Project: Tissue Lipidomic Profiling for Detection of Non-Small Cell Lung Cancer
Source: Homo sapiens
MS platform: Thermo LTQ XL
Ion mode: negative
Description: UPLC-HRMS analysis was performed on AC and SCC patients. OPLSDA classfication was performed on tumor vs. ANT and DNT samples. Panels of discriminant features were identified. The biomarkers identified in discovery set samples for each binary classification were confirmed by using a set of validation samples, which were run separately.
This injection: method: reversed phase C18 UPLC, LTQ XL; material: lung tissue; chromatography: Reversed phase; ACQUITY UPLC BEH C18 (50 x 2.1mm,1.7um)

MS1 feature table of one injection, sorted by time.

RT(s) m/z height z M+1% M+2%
94 595.0930 1.6e5 - - -
94 594.3772 1.6e5 - - -
94 437.1386 1.4e5 - - -
94 517.1506 1.4e5 - - -
94 249.1489 9.8e4 - - -
94 318.9469 8.1e4 - - -
94 620.3227 7.8e4 - - -
94 305.0225 6.9e4 - - -
94 207.0038 6.8e4 - - -
94 668.2866 6.8e4 - - -
94 392.9974 6.7e4 - - -
94 126.9999 6.4e4 - - -
94 139.0057 6.3e4 - - -
94 375.0059 5.7e4 - - -
94 583.0016 5.7e4 - - -
94 465.0173 5.7e4 - - -
94 404.9806 5.6e4 - - -
94 415.0203 5.1e4 - - -
94 248.9951 5.0e4 - - -
94 337.0285 4.5e4 - - -
96 362.7142 2.7e5 - - -
96 293.1770 2.6e5 - - -
96 136.8619 2.5e5 - - -
96 311.2013 1.9e5 - - -
96 349.2397 1.9e5 - - -
96 423.3265 1.3e5 - - -
96 311.1682 1.2e5 - - -
96 124.0060 1.2e5 - - -
96 367.2631 1.2e5 - - -
96 209.0033 1.1e5 - - -
96 463.3423 1.1e5 - - -
96 233.0036 7.1e4 - - -
96 242.1756 6.5e4 - - -
96 315.0070 6.0e4 - - -
96 531.0082 6.0e4 - - -
96 431.0143 5.5e4 - - -
96 159.0657 5.4e4 - - -
96 349.0102 5.4e4 - - -
96 486.9831 5.0e4 - - -
98 125.8719 1.7e5 - - -
